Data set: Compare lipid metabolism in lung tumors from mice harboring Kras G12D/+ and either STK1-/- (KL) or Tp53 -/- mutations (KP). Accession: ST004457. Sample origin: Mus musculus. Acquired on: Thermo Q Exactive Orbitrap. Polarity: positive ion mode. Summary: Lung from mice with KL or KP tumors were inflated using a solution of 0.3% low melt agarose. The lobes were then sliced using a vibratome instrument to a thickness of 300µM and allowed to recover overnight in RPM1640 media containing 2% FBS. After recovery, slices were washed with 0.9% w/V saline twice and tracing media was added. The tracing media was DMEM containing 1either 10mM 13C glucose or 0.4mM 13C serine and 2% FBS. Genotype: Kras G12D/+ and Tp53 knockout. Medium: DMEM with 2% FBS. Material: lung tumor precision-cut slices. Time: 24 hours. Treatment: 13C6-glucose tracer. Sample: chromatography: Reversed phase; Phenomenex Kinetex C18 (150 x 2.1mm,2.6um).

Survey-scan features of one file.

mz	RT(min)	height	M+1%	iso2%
399.250	0.20	3.6e6	-	-
363.252	0.20	1.4e6	-	-
369.351	1.07	1.2e6	29	4
345.087	1.50	1.4e6	-	-
260.117	1.52	1.6e6	-	-
315.149	1.53	9.6e5	-	-
356.248	1.57	5.9e5	15	-
256.821	1.65	2.7e6	-	-
372.738	1.65	1.4e6	-	-
314.779	1.65	1.2e6	-	-
490.652	1.65	9.2e5	-	-
428.699	1.65	6.8e5	-	-
432.693	1.66	1.4e6	-	-
488.655	1.66	9.0e5	-	-
254.824	1.67	1.8e6	-	-
341.060	1.67	1.1e6	-	-
312.782	1.67	6.7e5	-	-
548.610	1.67	6.6e5	-	-
430.696	1.68	1.6e6	-	-
258.818	1.68	1.4e6	-	-
374.735	1.68	1.1e6	-	-
434.690	1.68	7.7e5	-	-
446.670	1.68	6.8e5	-	-
338.050	1.69	1.6e6	-	-
370.740	1.69	7.3e5	-	-
492.649	1.69	6.2e5	-	-
418.829	1.70	7.1e5	-	-
316.776	1.70	6.7e5	-	-
506.626	1.70	5.9e5	-	-
390.708	1.70	5.8e5	-	-
388.711	1.70	7.3e5	-	-
502.829	1.70	7.2e5	-	-
448.667	1.70	6.5e5	-	-
360.871	1.70	5.8e5	-	-
272.794	1.71	7.9e5	-	-
420.826	1.72	9.6e5	-	-
277.974	1.72	8.5e5	-	-
302.019	1.73	3.8e6	-	-
654.969	1.73	2.0e6	-	-
384.915	1.73	1.5e6	-	-
444.871	1.73	1.3e6	-	-
606.880	1.73	6.9e5	-	-
302.912	1.73	6.6e5	-	-
278.868	1.73	6.5e5	-	-
280.865	1.73	6.4e5	-	-
408.960	1.74	5.6e6	-	-
468.915	1.74	1.7e6	10	-
548.921	1.74	1.6e6	-	-
442.874	1.74	1.3e6	-	-
526.874	1.74	7.4e5	-	-
572.966	1.75	3.6e6	-	-
466.918	1.75	2.5e6	-	-
492.960	1.75	1.8e6	13	-
410.957	1.75	1.7e6	10	-
630.924	1.75	1.1e6	-	-
632.921	1.75	7.7e5	15	24
524.877	1.75	7.7e5	-	-
460.845	1.75	5.9e5	-	-
490.963	1.76	6.0e6	-	-
679.013	1.76	2.9e6	18	6
254.983	1.76	1.6e6	-	-
500.992	1.76	9.3e5	20	-
418.988	1.76	9.1e5	-	-
548.029	1.76	7.6e5	-	-
466.025	1.76	7.3e5	-	-
362.868	1.76	5.9e5	-	-
261.130	1.77	1.9e6	-	-
326.957	1.77	1.3e6	-	-
574.963	1.77	1.2e6	-	-
386.912	1.77	9.6e5	-	-
656.965	1.77	7.3e5	-	-
260.928	1.77	5.2e6	-	-
712.927	1.77	8.2e5	-	-
342.931	1.77	6.1e5	-	-
305.157	1.78	1.2e6	15	-
550.918	1.78	9.5e5	17	-
491.966	1.78	6.4e5	-	-
458.848	1.78	6.3e5	-	-
573.969	1.78	6.1e5	-	-
736.972	1.79	1.3e6	23	-
588.940	1.80	1.0e6	-	-
400.889	1.80	6.1e5	-	-
482.892	1.81	8.6e5	-	-
262.925	1.82	1.9e6	-	-
598.014	1.82	1.1e6	-	-
317.993	1.82	8.6e5	-	-
271.002	1.82	8.1e5	-	-
670.943	1.82	6.3e5	-	-
297.069	1.83	3.5e6	20	-
301.074	1.83	1.9e6	-	-
612.984	1.83	1.5e6	-	-
282.099	1.83	1.2e6	-	-
398.125	1.83	1.0e6	-	-
694.987	1.83	6.3e5	-	-
484.889	1.84	7.2e5	-	-
377.106	1.84	7.0e5	-	-
538.198	1.84	5.9e5	43	-
448.978	1.84	5.1e6	11	-
540.205	1.84	4.8e6	13	-
298.064	1.84	2.9e6	-	-
326.056	1.84	2.1e6	12	-
395.115	1.84	1.4e6	-	-
419.153	1.84	1.1e6	16	-
305.084	1.84	1.0e6	-	-
301.035	1.84	9.9e5	-	-
451.153	1.84	8.1e5	-	-
397.141	1.84	7.3e5	-	-
426.931	1.84	6.4e5	-	-
362.095	1.85	5.9e6	-	-
424.934	1.85	1.7e6	-	-
506.937	1.85	1.6e6	-	-
300.946	1.85	1.2e6	-	-
277.105	1.85	7.9e5	-	-
284.009	1.85	6.8e5	-	-
556.179	1.85	6.4e5	-	-
447.108	1.85	6.0e5	-	-
281.095	1.86	5.0e6	6	-
365.105	1.86	4.4e6	9	-
537.195	1.86	3.4e6	-	-
543.215	1.86	1.7e6	12	-
302.074	1.86	1.5e6	-	-
340.072	1.86	1.3e6	-	-
276.902	1.86	9.3e5	-	-
530.981	1.87	3.2e6	-	-
444.098	1.87	7.8e5	-	-
366.975	1.88	3.8e6	-	-
422.163	1.89	7.9e5	-	-
363.098	1.89	6.3e5	-	-
286.970	1.90	9.8e5	-	-
298.073	1.90	7.0e5	-	-
378.069	1.91	1.3e6	-	-
448.143	1.91	1.1e6	-	-
394.131	1.91	1.0e6	-	-
381.079	1.91	9.8e5	-	-
526.101	1.91	6.1e5	-	-
464.952	1.91	6.8e5	-	-
531.002	1.94	8.3e5	24	-
295.115	1.96	9.7e5	-	-
311.089	1.98	1.4e6	-	-
284.993	2.00	6.0e5	-	-
390.994	2.01	6.1e5	-	-
292.960	2.02	8.0e5	-	-
299.088	2.03	9.6e5	-	-
283.114	2.04	5.8e5	-	-
357.131	2.13	8.7e5	18	-
313.105	2.18	7.3e5	-	-
295.094	2.18	6.2e5	-	-
279.120	2.20	6.7e5	-	-
344.984	2.43	9.2e5	-	-
262.982	2.61	7.0e5	-	-
334.186	3.75	1.2e6	-	-
266.173	4.02	1.7e6	-	-
336.202	4.29	1.4e6	16	-
299.162	4.33	6.0e5	13	-
375.214	4.37	1.8e6	21	-
317.211	4.37	1.2e6	23	-
335.222	4.37	1.1e6	21	-
318.191	4.38	1.5e6	16	-
399.199	4.65	7.5e5	18	-
436.254	4.71	6.1e5	17	-
378.212	4.75	3.5e6	18	-
362.217	4.79	2.8e6	17	-
317.172	4.79	7.7e5	16	-
282.204	4.80	3.1e6	15	-
341.232	4.87	8.0e5	18	-
329.175	4.87	6.5e5	22	-
452.249	4.89	3.2e6	21	3
341.157	4.92	7.5e5	17	-
336.202	4.96	8.1e5	17	-
516.209	4.97	2.9e6	26	8
343.188	4.97	1.0e6	13	-
279.193	4.99	7.4e5	14	-
449.149	5.00	1.7e6	20	-
466.175	5.00	1.3e6	20	-
706.538	5.04	3.1e6	-	-
734.569	5.04	2.9e6	42	-
732.554	5.04	2.6e6	39	-
703.575	5.04	1.8e6	-	-
387.180	5.05	1.3e6	22	-
383.167	5.07	1.7e6	19	-
281.172	5.20	5.9e5	15	-
263.201	5.21	8.7e5	18	-
327.008	5.22	1.9e6	9	98
313.237	5.22	1.9e6	16	-
269.175	5.22	6.5e5	16	-
331.002	5.25	5.9e5	12	-
644.458	5.30	6.4e5	-	-
397.260	5.37	6.5e5	26	-
295.227	5.38	5.8e5	-	-
732.547	5.39	5.9e5	39	7
285.242	5.40	8.7e5	-	-
271.227	5.44	8.6e5	18	-
433.331	5.46	8.0e5	28	-
383.279	5.47	6.2e5	23	-
702.500	5.48	7.7e5	35	8
297.242	5.53	1.4e6	18	-
325.201	5.55	6.3e5	17	-
344.280	5.58	1.2e6	18	-
734.526	5.58	9.8e5	32	9
319.224	5.60	6.8e5	18	-
690.499	5.60	1.3e6	33	-
387.193	5.61	2.8e6	20	-
402.343	5.61	1.8e6	19	-
381.251	5.61	1.4e6	20	8
646.473	5.64	1.6e6	29	7
279.232	5.65	2.9e6	20	-
685.583	5.65	2.3e6	40	10
599.263	5.66	6.5e5	27	15
357.311	5.66	6.1e5	24	-
311.126	5.67	1.8e6	14	-
332.279	5.67	1.3e6	20	-
289.180	5.67	9.7e5	21	-
270.315	5.68	2.1e6	21	-
602.447	5.68	1.6e6	32	6
594.160	5.68	8.0e5	35	8
271.274	5.71	2.5e6	17	-
558.421	5.71	2.1e6	28	4
253.216	5.73	3.0e6	17	-
288.253	5.73	1.8e6	19	-
371.326	5.73	6.8e5	23	-
293.209	5.74	3.6e6	16	3
388.305	5.74	1.2e6	23	4
321.149	5.74	6.0e5	17	-
514.395	5.75	2.1e6	27	6
470.369	5.79	1.9e6	25	5
303.232	5.80	1.5e6	21	-
327.078	5.81	1.3e6	18	-
355.152	5.85	2.0e6	13	-
328.215	5.85	2.0e6	16	-
426.342	5.85	1.8e6	21	7
323.267	5.85	1.6e6	17	-
291.195	5.89	3.5e6	18	2
382.316	5.89	1.3e6	12	5
748.541	5.89	1.2e6	25	-
331.188	5.89	7.6e5	21	-
724.451	5.89	7.0e5	36	-
644.494	5.90	1.1e6	36	7
370.295	5.90	8.7e5	19	-
600.468	5.91	2.0e6	30	7
680.424	5.91	9.6e5	33	-
355.284	5.92	1.6e6	22	-
279.195	5.92	7.3e5	17	-
556.442	5.93	3.8e6	27	5
377.197	5.93	3.7e6	15	5
704.515	5.93	2.6e6	34	9
297.240	5.93	2.2e6	14	-
399.178	5.93	1.6e6	16	4
636.398	5.93	1.3e6	30	-
484.384	5.93	9.0e5	26	-
512.415	5.94	6.2e6	28	4
292.284	5.94	4.8e6	18	-
372.241	5.94	2.2e6	16	6
592.372	5.94	1.8e6	26	-
517.371	5.94	6.8e5	22	-
473.345	5.94	1.5e6	19	-
321.263	5.94	1.1e6	-	-
421.223	5.95	6.1e6	21	4
548.346	5.95	3.2e6	24	6
341.266	5.95	1.3e6	18	-
524.297	5.95	9.2e5	26	-
338.290	5.95	6.6e5	13	-
363.310	5.96	6.3e6	21	2
660.489	5.96	3.8e6	31	7
465.249	5.96	3.7e6	19	4
429.318	5.96	2.5e6	22	-
399.241	5.96	1.5e6	24	-
443.205	5.96	1.4e6	19	-
407.336	5.96	1.4e6	21	-
385.292	5.96	1.2e6	21	-
341.305	5.96	1.1e6	20	-
480.271	5.96	9.4e5	23	-
443.267	5.96	8.5e5	19	-
542.309	5.98	1.1e6	25	-
440.358	5.99	9.0e5	21	-
313.274	6.00	1.7e6	-	-
509.335	6.00	8.4e5	24	-
616.463	6.01	3.8e6	33	6
343.154	6.01	8.0e5	26	-
365.136	6.01	5.9e5	26	-
299.258	6.01	1.3e6	-	-
437.374	6.01	1.2e6	30	5
274.274	6.02	1.7e6	15	-
277.237	6.02	1.7e6	14	-
269.247	6.03	1.5e6	18	-
396.332	6.03	7.3e5	18	-
335.165	6.04	1.4e6	19	6
572.437	6.05	3.9e6	29	5
288.253	6.05	2.0e6	18	-
357.147	6.05	1.1e6	19	-
297.242	6.05	6.2e5	-	-
638.403	6.07	7.8e5	38	12
528.411	6.11	3.9e6	29	5
396.311	6.12	6.8e5	23	-
299.269	6.13	6.0e5	-	-
546.309	6.15	3.6e6	25	4
564.319	6.15	1.5e6	24	5
586.301	6.15	1.3e6	28	-
484.384	6.15	3.8e6	28	-
489.298	6.17	4.8e6	24	3
291.253	6.17	7.9e5	17	-
321.240	6.17	7.6e5	19	-
511.280	6.18	9.8e5	20	-
355.224	6.19	1.5e6	21	-
440.358	6.22	3.8e6	22	4
417.336	6.22	2.5e6	29	4
421.232	6.22	1.4e6	19	-
299.162	6.22	6.4e5	14	-
289.154	6.22	1.9e6	13	-
533.337	6.22	9.8e5	30	-
361.222	6.24	4.9e6	20	2
259.154	6.24	1.2e6	15	-
335.125	6.24	1.0e6	19	-
655.381	6.24	6.3e5	35	-
313.143	6.25	2.5e6	19	-
383.204	6.25	1.3e6	19	-
337.274	6.25	8.2e5	19	-
458.292	6.26	3.1e6	22	-
498.285	6.26	1.8e6	21	-
304.289	6.26	1.5e6	21	-
440.282	6.26	1.3e6	25	-
579.293	6.26	8.8e5	33	-
476.303	6.27	2.6e6	24	3
603.293	6.27	1.1e6	27	7
530.288	6.27	1.1e6	25	-
627.293	6.27	7.5e5	25	-
361.273	6.28	1.4e6	26	-
718.531	6.28	1.0e6	38	8
552.270	6.28	7.9e5	33	-
396.332	6.29	2.7e6	20	2
330.264	6.29	7.0e5	17	-
592.324	6.29	6.7e5	29	-
298.347	6.29	5.5e6	20	2
339.157	6.29	8.7e5	15	-
546.283	6.29	7.4e5	30	-
379.305	6.29	6.5e5	22	-
474.309	6.29	6.3e5	21	-
568.324	6.29	6.2e5	31	-
301.141	6.30	3.6e6	17	-
471.318	6.30	1.8e6	34	13
281.247	6.30	7.5e5	-	-
273.185	6.31	3.7e6	18	-
339.289	6.32	1.6e6	22	-
596.356	6.33	5.0e6	31	7
674.505	6.33	1.9e6	33	7
371.164	6.33	5.8e5	24	-
638.402	6.35	1.7e6	34	9
349.181	6.35	1.4e6	21	-
335.279	6.35	1.8e6	19	-
352.306	6.35	1.3e6	17	-
630.478	6.38	3.0e6	31	7
741.646	6.38	7.2e5	49	13
613.381	6.38	6.5e5	35	-
632.353	6.39	7.9e5	33	8
430.375	6.40	1.6e6	21	-
530.288	6.40	1.3e6	29	6
715.366	6.40	7.9e5	38	10
552.270	6.40	7.2e5	-	-
512.277	6.40	7.2e5	30	-
409.282	6.40	6.3e5	27	-
586.452	6.43	3.7e6	31	6
291.253	6.44	2.2e6	20	-
308.279	6.44	7.0e5	18	-
624.387	6.45	8.7e5	37	9
416.337	6.46	4.2e6	25	5
490.290	6.47	2.6e6	23	7
299.306	6.47	1.2e6	19	-
477.338	6.47	8.1e5	-	-
476.335	6.47	7.5e5	-	-
481.352	6.47	7.1e5	27	-
474.328	6.47	7.0e5	-	-
478.342	6.47	6.8e5	-	-
493.300	6.47	5.8e5	29	-
471.318	6.48	4.2e6	34	-
479.345	6.48	7.6e5	-	-
355.284	6.49	7.3e5	-	-
542.426	6.49	4.0e6	28	5
555.293	6.49	3.7e6	25	5
573.303	6.49	1.7e6	26	7
655.316	6.49	1.6e6	37	-
595.285	6.49	1.2e6	28	9
558.303	6.49	8.9e5	25	-
276.290	6.52	2.5e6	17	-
356.246	6.52	1.3e6	17	-
281.245	6.52	1.2e6	15	-
650.403	6.52	9.1e5	33	7
678.478	6.52	6.0e5	35	15
638.403	6.53	6.7e6	35	7
660.385	6.53	1.2e6	31	8
498.283	6.53	9.8e5	23	35
383.184	6.53	6.6e5	16	-
398.326	6.56	6.5e6	27	3
498.400	6.56	3.5e6	28	-
524.298	6.56	1.0e6	25	-
516.306	6.58	1.3e6	24	-
634.452	6.58	7.1e5	36	-
542.324	6.59	7.2e5	28	-
400.272	6.62	1.2e6	18	-
584.473	6.62	1.1e6	32	8
427.210	6.62	6.2e5	21	-
303.289	6.63	4.0e6	19	1
